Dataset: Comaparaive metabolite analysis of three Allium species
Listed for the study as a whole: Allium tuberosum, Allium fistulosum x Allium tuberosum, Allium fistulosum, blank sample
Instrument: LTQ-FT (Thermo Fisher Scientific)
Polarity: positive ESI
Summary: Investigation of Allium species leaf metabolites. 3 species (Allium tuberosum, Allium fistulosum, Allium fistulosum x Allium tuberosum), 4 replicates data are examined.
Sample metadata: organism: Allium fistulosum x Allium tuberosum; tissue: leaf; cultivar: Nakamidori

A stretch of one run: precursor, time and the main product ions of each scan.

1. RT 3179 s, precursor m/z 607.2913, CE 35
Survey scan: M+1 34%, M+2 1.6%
HIGH, above 25% of base peak: m/z 547.2973	548.3397
MID, 5-25%: m/z 575.2429
LOW, below 5%: m/z 576.3210	579.3361

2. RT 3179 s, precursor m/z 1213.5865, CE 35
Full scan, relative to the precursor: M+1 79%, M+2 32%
HIGH, above 25% of base peak: m/z 416.4003	499.1947	810.8542	821.9653	1107.7590	1121.4951	1194.6693

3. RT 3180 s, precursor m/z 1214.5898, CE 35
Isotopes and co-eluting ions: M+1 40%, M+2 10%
HIGH, above 25% of base peak: m/z 1013.8022	1045.5083	1122.5715	1158.3544

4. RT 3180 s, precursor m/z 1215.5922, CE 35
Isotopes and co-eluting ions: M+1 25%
HIGH, above 25% of base peak: m/z 460.5129	607.5025	811.8745	1083.7986	1122.7656
MID, 5-25%: m/z 474.5200	547.5082	609.6882	809.4745	1021.3325	1098.5048	1122.0479	1157.8271	1188.2906	1196.8403

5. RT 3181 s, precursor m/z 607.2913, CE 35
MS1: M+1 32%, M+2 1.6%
HIGH, above 25% of base peak: m/z 547.3201	548.3708
MID, 5-25%: m/z 575.3442
LOW, below 5%: m/z 579.4386

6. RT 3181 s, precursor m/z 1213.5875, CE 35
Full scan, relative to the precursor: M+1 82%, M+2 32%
HIGH, above 25% of base peak: m/z 484.3190	518.1198	534.0328	810.9310	1081.6382	1121.6721	1124.3878
MID, 5-25%: m/z 619.2022	1166.6476

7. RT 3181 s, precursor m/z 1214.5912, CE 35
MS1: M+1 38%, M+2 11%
HIGH, above 25% of base peak: m/z 503.4683	906.7183	930.9419	1122.7024

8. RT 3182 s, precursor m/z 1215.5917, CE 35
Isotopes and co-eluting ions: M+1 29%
HIGH, above 25% of base peak: m/z 460.3018	547.4803	723.4420	811.1518	812.0891	827.2412	973.6437	1122.6260	1157.0068
MID, 5-25%: m/z 382.2836	550.2686	607.4156	609.5342	826.0830	996.7849	1002.7120	1008.0292	1182.9052

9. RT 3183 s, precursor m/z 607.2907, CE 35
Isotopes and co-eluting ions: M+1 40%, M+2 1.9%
HIGH, above 25% of base peak: m/z 547.3694	548.3268
MID, 5-25%: m/z 575.2388
LOW, below 5%: m/z 579.3917

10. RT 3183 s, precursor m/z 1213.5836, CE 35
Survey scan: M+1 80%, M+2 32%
HIGH, above 25% of base peak: m/z 575.6869	606.6015	1027.1519	1121.8068	1177.1801	1190.7913	1195.9067

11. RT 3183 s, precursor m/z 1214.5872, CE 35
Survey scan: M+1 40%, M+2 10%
HIGH, above 25% of base peak: m/z 1084.9402	1121.4767	1122.7758	1140.5382	1156.3290
MID, 5-25%: m/z 442.3763	546.4152	1155.4534	1195.7485

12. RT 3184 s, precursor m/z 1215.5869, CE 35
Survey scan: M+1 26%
HIGH, above 25% of base peak: m/z 811.7574	992.7479	1081.9783	1122.4021	1123.0544	1196.5166
MID, 5-25%: m/z 607.4622	631.5193	1157.9539

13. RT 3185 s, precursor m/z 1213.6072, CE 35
HIGH, above 25% of base peak: m/z 1121.6775	1184.0549
MID, 5-25%: m/z 606.0104	608.6178	810.3227	877.4541	1012.5842	1128.5354	1152.6150	1153.7289

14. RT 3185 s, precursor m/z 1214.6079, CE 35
HIGH, above 25% of base peak: m/z 834.3690	1078.6421	1122.6205	1156.7953

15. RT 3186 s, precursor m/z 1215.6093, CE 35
HIGH, above 25% of base peak: m/z 415.0584	680.0364	686.1196	825.6945	961.0852	1122.1576	1123.1335	1159.4657
MID, 5-25%: m/z 409.4481	514.0170	778.6116	812.6743	1003.7466	1103.3043	1151.8862	1156.8040	1196.7889

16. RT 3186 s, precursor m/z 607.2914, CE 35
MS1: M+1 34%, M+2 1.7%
HIGH, above 25% of base peak: m/z 547.3009	548.3740
MID, 5-25%: m/z 575.2136
LOW, below 5%: m/z 579.3803

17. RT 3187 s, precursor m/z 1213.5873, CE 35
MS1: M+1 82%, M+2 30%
HIGH, above 25% of base peak: m/z 583.5238	810.4299	1121.6270	1198.9540
MID, 5-25%: m/z 424.0424	524.1310	1155.7532	1195.7234

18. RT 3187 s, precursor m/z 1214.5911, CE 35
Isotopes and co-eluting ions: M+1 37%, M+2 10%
HIGH, above 25% of base peak: m/z 814.6851	889.5620	1155.8992	1208.1877

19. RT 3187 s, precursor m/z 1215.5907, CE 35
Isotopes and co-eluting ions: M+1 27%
HIGH, above 25% of base peak: m/z 435.2414	607.3639	608.3149	611.4945	614.1060	782.4980	810.2502	811.4244	825.4258	1122.8342	1135.3645
MID, 5-25%: m/z 357.9225	547.5020	724.1453	742.1598	1085.7214	1168.9071	1174.8298

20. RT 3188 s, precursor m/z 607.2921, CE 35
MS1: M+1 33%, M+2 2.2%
HIGH, above 25% of base peak: m/z 547.2821	548.2740
MID, 5-25%: m/z 575.3314
LOW, below 5%: m/z 579.2738

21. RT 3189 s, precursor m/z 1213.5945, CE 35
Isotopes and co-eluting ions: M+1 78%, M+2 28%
HIGH, above 25% of base peak: m/z 847.8323	912.7570	925.7269	1121.8359	1139.1243	1155.7448	1169.5522	1196.3970
MID, 5-25%: m/z 606.3514

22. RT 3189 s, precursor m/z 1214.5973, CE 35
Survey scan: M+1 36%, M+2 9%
HIGH, above 25% of base peak: m/z 605.3499	606.4398	1010.6058	1111.5651	1121.6802	1122.8794	1127.4548	1156.6476	1167.5544
MID, 5-25%: m/z 687.8708	882.4889	1155.6042	1186.6241

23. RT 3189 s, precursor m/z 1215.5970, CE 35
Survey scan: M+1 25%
HIGH, above 25% of base peak: m/z 607.4562	608.3464
MID, 5-25%: m/z 460.6858	546.9016	548.4392	578.9595	629.4513	762.9535	810.4114	812.0430	880.3585	947.6722	1080.2440	1197.7861
LOW, below 5%: m/z 461.4602	613.3831	968.9988	987.5490	994.6355	1077.9915	1105.0951	1122.4575	1140.4919

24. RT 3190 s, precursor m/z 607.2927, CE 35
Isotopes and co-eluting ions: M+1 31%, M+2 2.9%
HIGH, above 25% of base peak: m/z 547.2831	548.2845
MID, 5-25%: m/z 575.3240
LOW, below 5%: m/z 579.2774

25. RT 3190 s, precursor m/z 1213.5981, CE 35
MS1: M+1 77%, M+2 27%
HIGH, above 25% of base peak: m/z 870.3468	1097.7012	1121.8403	1169.0071	1180.7509	1194.8296	1195.4679
MID, 5-25%: m/z 881.4401	964.5292	1091.7772	1155.7814

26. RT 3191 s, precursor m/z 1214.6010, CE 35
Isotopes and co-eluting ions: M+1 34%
HIGH, above 25% of base peak: m/z 811.8923	1121.1644	1122.5706
MID, 5-25%: m/z 571.8635	824.9144	1002.6133	1075.9741	1126.3860	1157.0465	1196.5558
LOW, below 5%: m/z 667.5492

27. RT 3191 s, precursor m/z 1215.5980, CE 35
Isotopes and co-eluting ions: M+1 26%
HIGH, above 25% of base peak: m/z 586.7820	607.2590	728.9345	744.2832	812.1083	1058.0364	1123.5126	1171.3657	1182.9182	1186.2443	1192.0396
MID, 5-25%: m/z 395.8790	613.6605	779.2418	780.4984	975.3308	1001.5485	1081.6556	1083.8861	1121.8973	1122.7817	1154.8971	1155.4976	1161.4919	1169.4578	1180.2173

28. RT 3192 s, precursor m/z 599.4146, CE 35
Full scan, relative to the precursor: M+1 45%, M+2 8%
HIGH, above 25% of base peak: m/z 507.3105	581.4819
MID, 5-25%: m/z 221.1473	281.2602	415.3489	441.4250	493.3832	563.4240
LOW, below 5%: m/z 203.2499	207.2594	233.2836	235.1899	237.2431	247.2908	259.1567	261.2589	273.2133	287.3444	299.2467	311.3135	364.2556	365.2768	373.3039	377.2701	391.2316	401.3915	443.1707	489.2793

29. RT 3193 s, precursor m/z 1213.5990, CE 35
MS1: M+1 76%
HIGH, above 25% of base peak: m/z 816.4186	972.4706	1004.3729	1121.6580	1154.7406	1180.5352	1196.0643	1198.8284
MID, 5-25%: m/z 476.1257	538.4977	670.7523	835.5146	1066.6182	1081.4852	1155.7944

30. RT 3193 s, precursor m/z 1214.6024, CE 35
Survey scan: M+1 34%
HIGH, above 25% of base peak: m/z 717.0958	874.6892	1002.5653	1055.7303	1121.6343	1122.7258
MID, 5-25%: m/z 435.2545	440.3327	725.7782	923.6643	1011.0387	1049.8695	1111.9442	1155.6785	1164.2090

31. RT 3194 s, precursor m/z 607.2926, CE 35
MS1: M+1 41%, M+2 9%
HIGH, above 25% of base peak: m/z 547.3056	548.2829
MID, 5-25%: m/z 575.3671
LOW, below 5%: m/z 579.3510

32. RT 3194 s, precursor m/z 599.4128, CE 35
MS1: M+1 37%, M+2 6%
HIGH, above 25% of base peak: m/z 507.3456	581.3516
MID, 5-25%: m/z 221.0995	281.2877	441.3513	489.2910
LOW, below 5%: m/z 203.1770	207.2254	209.1260	211.1748	223.2435	225.2208	233.2285	235.2973	237.2378	247.2871	273.2521	299.2276	301.2220	363.3545	364.3226	365.2903	377.2928	391.3522	401.3541	415.2061	493.3344	563.4323

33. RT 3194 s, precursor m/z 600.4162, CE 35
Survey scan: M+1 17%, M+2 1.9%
HIGH, above 25% of base peak: m/z 507.3254	508.3904	581.3624
MID, 5-25%: m/z 207.1482	209.1885	221.1676	233.2067	281.1980	364.2198	377.3752	391.2580	441.3422	493.2749	563.3777	582.4846
LOW, below 5%: m/z 203.1556	222.2427	237.1512	287.2238	289.3251	299.2443	359.1816	365.3701	373.2434	401.4355	415.2542	489.2961	564.4590

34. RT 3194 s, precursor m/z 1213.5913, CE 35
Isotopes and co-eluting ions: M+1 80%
HIGH, above 25% of base peak: m/z 1121.6313
MID, 5-25%: m/z 433.9373	606.2065	754.6385	837.5898	934.7706	1122.7175	1151.6895	1155.6035
LOW, below 5%: m/z 964.6396

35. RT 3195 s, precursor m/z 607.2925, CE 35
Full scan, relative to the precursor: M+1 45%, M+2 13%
HIGH, above 25% of base peak: m/z 547.3167	548.3743
MID, 5-25%: m/z 575.3036
LOW, below 5%: m/z 579.3104

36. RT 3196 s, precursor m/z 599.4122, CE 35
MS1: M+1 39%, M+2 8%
HIGH, above 25% of base peak: m/z 507.4094	581.4415
MID, 5-25%: m/z 221.2382	281.2169	415.4042	489.3053	563.4715
LOW, below 5%: m/z 191.1667	207.1606	209.1950	223.2580	233.2529	235.2756	247.1439	261.2554	287.3167	289.2795	299.2957	359.1760	364.2571	373.3604	377.3987	391.3628	401.4307	441.3396	493.3752	545.4754

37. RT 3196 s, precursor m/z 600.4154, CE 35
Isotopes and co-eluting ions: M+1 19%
HIGH, above 25% of base peak: m/z 507.3245	508.3923	581.3824
MID, 5-25%: m/z 209.2475	221.1203	233.2637	237.1687	281.2795	377.2201	391.3722	441.2331	563.3061	582.4017
LOW, below 5%: m/z 207.1973	223.2139	225.2375	235.1108	286.1221	287.2793	299.2480	311.3387	359.2590	364.2693	365.3296	442.3513	489.3458	493.2674	564.4487

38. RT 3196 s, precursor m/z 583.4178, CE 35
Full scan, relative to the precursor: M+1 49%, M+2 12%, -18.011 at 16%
HIGH, above 25% of base peak: m/z 491.3123
MID, 5-25%: m/z 221.1849	375.2169	385.3513	399.4196	425.3176	565.4133
LOW, below 5%: m/z 209.1526	223.2085	235.1959	247.2213	259.2291	275.1653	283.3116	287.3038	349.2996	357.3989	364.2262	377.2006	403.3775	477.5028	547.4623

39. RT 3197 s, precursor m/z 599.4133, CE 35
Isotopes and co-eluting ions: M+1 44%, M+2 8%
HIGH, above 25% of base peak: m/z 507.4150	581.4366
MID, 5-25%: m/z 207.2019	281.2817	441.3232	563.4417
LOW, below 5%: m/z 203.1056	209.1020	223.1243	233.2902	235.1865	237.2148	246.9637	289.2534	291.3297	299.2808	311.2754	321.2574	355.1596	364.2910	365.3300	373.3712	377.3419	391.3228	401.4206	415.3442	489.3148	493.4103

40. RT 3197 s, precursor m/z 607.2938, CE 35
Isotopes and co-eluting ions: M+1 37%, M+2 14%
HIGH, above 25% of base peak: m/z 547.2905	548.3557
MID, 5-25%: m/z 575.2717
LOW, below 5%: m/z 579.3250

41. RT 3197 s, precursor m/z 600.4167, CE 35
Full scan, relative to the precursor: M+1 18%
HIGH, above 25% of base peak: m/z 507.3249	508.2493	581.3083
MID, 5-25%: m/z 221.1235	233.0988	281.2419	364.2817	377.2233	441.4286	563.3996	582.4777
LOW, below 5%: m/z 203.1776	207.1894	209.1617	222.1565	235.1966	247.1500	259.1814	299.3315	359.2578	365.3434	373.0659	391.3281	415.3409	417.1839	489.2744	493.3131	564.4229

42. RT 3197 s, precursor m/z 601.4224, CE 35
HIGH, above 25% of base peak: m/z 508.3496	582.3675
MID, 5-25%: m/z 221.1239	222.1414	378.3392	392.3206	442.3718	490.3931	507.4617	509.4378	564.3453	583.4374
LOW, below 5%: m/z 207.1597	208.1265	209.1776	233.2541	281.0145	282.2488	300.3048	360.4055	365.2448	366.2885	374.3272	391.3154	416.3182	494.4245	544.3994	565.4449

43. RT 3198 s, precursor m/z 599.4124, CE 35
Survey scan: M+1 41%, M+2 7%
HIGH, above 25% of base peak: m/z 507.3120	581.4518
MID, 5-25%: m/z 221.2052	489.4385	563.4312
LOW, below 5%: m/z 195.1879	203.2205	207.2492	209.2620	223.1451	225.1405	232.9941	237.2294	247.1409	281.2825	287.2988	299.2919	364.2872	365.2498	373.2572	377.1687	391.3586	401.3062	415.2733	423.4933	441.3919	493.4353	525.2580

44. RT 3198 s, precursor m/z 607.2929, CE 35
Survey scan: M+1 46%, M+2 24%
HIGH, above 25% of base peak: m/z 547.2833	548.2934
MID, 5-25%: m/z 575.2491
LOW, below 5%: m/z 579.2571

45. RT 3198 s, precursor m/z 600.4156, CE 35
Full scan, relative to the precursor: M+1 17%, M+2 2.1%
HIGH, above 25% of base peak: m/z 507.3279	508.3780	581.4058
MID, 5-25%: m/z 221.2265	281.1418	299.1359	359.2043	364.2901	373.3826	377.3232	391.3918	441.3575	489.3866	563.4393	582.4269
LOW, below 5%: m/z 203.2481	207.1311	209.2046	222.2751	233.2529	247.2513	263.3167	289.1953	321.3859	365.2974	401.2449	493.4155	564.4674

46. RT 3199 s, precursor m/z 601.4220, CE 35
HIGH, above 25% of base peak: m/z 507.4292	508.3839	509.4094	582.3865
MID, 5-25%: m/z 221.1592	222.1753	378.2400	442.2864	490.3810	494.2964	564.3209	583.4562
LOW, below 5%: m/z 197.2276	209.1916	233.1433	282.3199	286.2205	287.2911	359.3093	360.3237	365.3342	366.3494	377.2284	391.3130	392.3033	416.2340	526.3757	546.3235

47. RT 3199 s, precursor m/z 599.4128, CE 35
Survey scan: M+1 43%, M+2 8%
HIGH, above 25% of base peak: m/z 507.3225	581.3235
MID, 5-25%: m/z 209.2253	221.1000	281.2976	415.4081	441.3583	489.4221
LOW, below 5%: m/z 207.1735	223.2697	225.0308	233.2386	235.0773	237.2744	273.2211	277.2034	299.2872	349.2601	359.2167	364.3392	377.3483	391.4158	401.3323	471.3414	493.2424	563.5614

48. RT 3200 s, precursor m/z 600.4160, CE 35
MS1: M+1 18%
HIGH, above 25% of base peak: m/z 507.3058	508.3007	581.3741
MID, 5-25%: m/z 221.1727	233.1930	364.2828	377.2252	391.2395	441.2814	563.3948	582.3633
LOW, below 5%: m/z 203.1054	207.1056	209.2518	223.1714	237.1555	281.2329	285.2877	287.1575	299.3546	359.2685	365.3376	401.1680	415.2936	489.3538	493.3996	525.2681	564.5051

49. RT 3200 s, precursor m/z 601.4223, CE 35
HIGH, above 25% of base peak: m/z 507.5255	508.3782	509.3021	582.3682
MID, 5-25%: m/z 221.2088	222.1682	281.0972	365.3098	378.2344	392.3066	442.4738	494.4033	564.4262	583.3604
LOW, below 5%: m/z 208.1500	209.1975	225.1642	248.2624	274.3204	275.2635	282.1976	300.1902	366.2221	374.3129	377.3882	490.4128	526.4367	565.5095

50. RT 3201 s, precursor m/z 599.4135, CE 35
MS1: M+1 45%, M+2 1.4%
HIGH, above 25% of base peak: m/z 507.3508	581.3902
MID, 5-25%: m/z 221.2067	233.2438	281.2666	299.1923	377.3658	441.3474
LOW, below 5%: m/z 207.2633	209.2401	225.2661	235.0925	237.1614	247.2463	259.1233	273.2973	285.2260	287.3456	295.1777	359.3505	364.3339	373.3163	391.3352	401.3694	415.3246	489.3820	493.3578	563.4515

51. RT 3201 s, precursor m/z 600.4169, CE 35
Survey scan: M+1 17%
HIGH, above 25% of base peak: m/z 507.3538	508.4382	581.3875
MID, 5-25%: m/z 209.2602	221.2377	233.2634	281.2256	364.3989	377.1997	441.3138	493.3401	563.3344	582.4317
LOW, below 5%: m/z 203.2079	207.2057	237.1705	247.1497	259.2826	287.2109	289.1388	299.2545	359.2743	365.4059	373.3466	391.2596	415.4301	489.4112	564.4406
